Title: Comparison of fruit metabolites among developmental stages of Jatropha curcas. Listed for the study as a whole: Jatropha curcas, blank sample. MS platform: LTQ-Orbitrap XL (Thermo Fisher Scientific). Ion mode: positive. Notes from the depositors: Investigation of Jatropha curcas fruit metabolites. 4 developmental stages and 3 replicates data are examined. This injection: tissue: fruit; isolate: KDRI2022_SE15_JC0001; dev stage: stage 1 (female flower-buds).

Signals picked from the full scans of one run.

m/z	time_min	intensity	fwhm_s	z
328.321	8.44	9.9e4	81	-
756.276	8.44	9.2e4	22	1
136.062	8.50	5.6e5	9	1
281.247	8.50	9.1e4	113	-
255.232	8.53	3.4e5	425	-
134.987	8.53	1.4e5	48	-
170.081	8.56	2.1e5	26	-
215.139	8.56	1.6e5	30	1
293.081	8.59	9.8e4	13	-
244.092	8.62	3.3e5	19	1
127.039	8.62	3.2e5	11	-
117.055	8.62	2.9e5	31	-
205.029	8.62	1.7e5	19	-
193.070	8.62	1.4e5	26	-
351.050	8.68	3.5e5	18	1
256.081	8.68	1.1e5	18	-
204.026	8.68	8.9e4	46	-
173.056	8.68	8.4e4	24	-
309.021	8.72	9.4e4	17	-
127.039	8.75	4.0e5	28	-
257.132	8.75	1.2e5	34	-
229.154	8.78	1.0e5	39	-
119.107	8.78	9.0e4	260	-
1101.695	8.84	3.4e5	338	1
306.987	8.84	1.2e5	56	1
103.112	8.86	7.3e5	25	-
212.008	8.86	3.2e5	37	-
133.032	8.86	1.4e5	11	-
219.134	8.89	8.6e4	19	-
157.013	8.92	1.5e5	10	-
238.092	8.95	2.3e5	38	-
437.972	8.95	1.3e5	34	-
621.052	8.95	8.8e4	25	1
147.029	8.98	5.0e5	23	1
129.018	8.98	2.2e5	14	-
599.057	8.98	2.1e5	25	1
500.048	8.98	2.0e5	18	-
423.017	8.98	1.6e5	25	1
407.030	8.98	1.6e5	34	1
631.007	8.98	1.2e5	23	-
404.034	9.01	3.6e5	21	2
438.980	9.01	2.9e5	28	-
210.065	9.01	1.7e5	14	-
210.056	9.01	1.7e5	19	1
210.066	9.01	1.4e5	18	-
308.021	9.04	7.3e5	25	2
601.046	9.04	6.5e5	25	1
188.128	9.04	5.1e5	26	1
615.035	9.04	1.1e5	30	-
103.112	9.07	6.9e5	7	-
385.061	9.07	4.4e5	19	1
407.043	9.07	3.8e5	23	1
402.087	9.07	3.1e5	23	1
793.073	9.07	1.4e5	21	1
187.126	9.10	1.1e5	604	-
906.428	9.13	1.3e5	35	2
250.038	9.13	9.4e4	25	-
541.281	9.19	1.5e5	52	-
145.513	9.22	8.3e4	31	-
130.097	9.25	2.6e5	18	-
262.998	9.31	8.6e5	34	1
287.980	9.31	1.1e5	54	-
103.112	9.34	8.1e5	9	-
130.086	9.34	7.3e5	20	1
323.055	9.34	2.2e5	31	-
201.992	9.34	1.1e5	27	-
756.276	9.34	9.6e4	25	-
158.003	9.37	7.9e5	16	-
127.039	9.40	3.4e5	41	-
193.071	9.40	1.9e5	50	-
309.021	9.40	1.3e5	24	-
134.987	9.43	1.3e5	25	-
136.507	9.43	1.1e5	50	-
241.216	9.46	1.4e5	295	-
218.060	9.46	9.6e4	25	-
204.027	9.46	8.6e4	20	-
131.052	9.49	1.0e5	242	-
103.112	9.52	8.6e5	25	-
177.034	9.52	3.1e5	27	-
607.207	9.52	1.6e5	7	-
130.008	9.52	1.1e5	27	-
624.234	9.52	1.1e5	9	-
356.118	9.55	2.3e5	7	-
177.039	9.55	1.9e5	7	-
339.092	9.55	1.5e5	7	-
348.070	9.58	7.6e5	7	-
133.031	9.58	6.1e5	7	-
135.065	9.58	4.5e5	7	-
457.193	9.58	3.5e5	7	1
725.234	9.58	2.4e5	5	1
291.130	9.58	1.9e5	7	-
219.134	9.58	1.9e5	8	-
263.087	9.58	1.8e5	6	-
742.261	9.58	1.4e5	5	-
522.202	9.58	1.1e5	7	-
307.024	9.58	1.0e5	7	-
286.149	9.58	1.0e5	7	-
218.102	9.61	8.4e5	6	-
168.065	9.61	7.9e5	6	-
332.562	9.61	7.8e5	6	2
104.053	9.61	6.3e5	6	-
189.123	9.61	6.1e5	5	-
351.050	9.61	4.2e5	6	-
231.097	9.61	3.4e5	6	-
175.108	9.61	3.4e5	6	-
162.112	9.61	3.2e5	8	-
222.097	9.61	2.6e5	6	-
256.139	9.61	2.4e5	6	-
144.605	9.61	2.2e5	6	-
239.112	9.61	2.0e5	6	-
220.118	9.61	1.9e5	6	-
151.058	9.61	1.5e5	5	-
206.139	9.61	1.4e5	8	-
148.097	9.61	1.4e5	8	-
244.129	9.61	1.4e5	6	-
147.065	9.61	1.4e5	19	-
148.043	9.61	1.3e5	5	-
174.118	9.61	1.0e5	6	-
159.113	9.61	1.0e5	10	-
250.038	9.61	9.3e4	17	-
189.087	9.61	9.1e4	6	-
918.330	9.61	8.7e4	6	-
354.139	9.61	8.3e4	6	-
247.129	9.63	7.0e5	6	-
117.055	9.63	5.2e5	6	-
124.039	9.63	3.9e5	6	-
187.108	9.63	3.6e5	8	-
142.086	9.63	1.7e5	8	-
354.085	9.63	1.6e5	5	-
589.235	9.63	1.1e5	6	-
342.085	9.63	9.8e4	8	-
166.120	9.63	9.6e4	8	-
174.112	9.63	8.2e4	10	-
187.023	9.66	5.1e5	5	-
301.145	9.66	4.8e5	6	2
139.050	9.66	4.4e5	6	-
328.088	9.66	2.2e5	8	-
350.181	9.66	2.2e5	6	-
242.990	9.66	2.0e5	7	-
113.023	9.66	1.5e5	12	-
314.021	9.66	1.3e5	7	-
333.081	9.66	9.2e4	8	-
246.145	9.66	8.1e4	8	-
157.013	9.69	2.1e5	7	-
169.013	9.69	2.0e5	7	-
205.034	9.69	1.8e5	7	-
173.056	9.69	1.6e5	8	-
210.065	9.69	1.1e5	12	-
227.016	9.69	9.3e4	7	-
601.046	9.72	6.2e5	12	1
147.029	9.72	5.7e5	8	-
385.061	9.72	5.0e5	9	1
407.043	9.72	4.3e5	10	1
402.087	9.72	3.3e5	10	1
129.018	9.72	2.6e5	9	-
238.092	9.72	2.1e5	12	-
599.057	9.72	2.0e5	12	1
793.073	9.72	1.8e5	9	1
500.048	9.72	1.7e5	10	2
160.060	9.72	1.4e5	21	-
346.124	9.72	1.4e5	9	-
621.052	9.72	1.1e5	10	-
308.021	9.74	6.6e5	12	2
404.034	9.74	4.0e5	10	-
438.980	9.74	2.9e5	14	1
615.035	9.74	1.2e5	14	1
423.017	9.74	1.1e5	10	-
631.007	9.74	1.1e5	10	-
278.572	9.77	1.6e5	11	-
906.428	9.77	1.3e5	14	2
437.972	9.77	1.1e5	14	-
407.030	9.77	1.1e5	16	-
404.536	9.77	9.6e4	10	-
188.092	9.80	4.4e5	18	-
206.102	9.80	3.2e5	18	1
212.008	9.80	3.2e5	16	2
290.134	9.80	1.8e5	9	-
206.066	9.80	1.6e5	15	-
314.144	9.80	1.4e5	16	1
287.980	9.83	1.1e5	13	-
281.008	9.83	8.3e4	15	-
309.021	9.86	1.4e5	13	-
136.507	9.86	1.3e5	15	-
157.021	9.86	1.0e5	9	-
103.112	9.96	7.1e5	15	-
811.918	10.02	3.1e5	178	-
176.055	10.02	1.2e5	17	-
1119.725	10.02	1.2e5	143	-
246.145	10.02	9.3e4	13	-
130.050	10.05	8.0e5	10	-
177.034	10.05	3.7e5	21	-
127.039	10.09	2.9e5	33	-
256.139	10.09	1.1e5	12	-
239.112	10.09	1.0e5	12	-
215.139	10.12	2.9e5	17	1
217.118	10.12	1.2e5	29	-
315.071	10.15	1.8e5	14	1
610.283	10.18	6.4e5	502	-
103.112	10.22	7.5e5	34	-
177.034	10.22	4.0e5	12	-
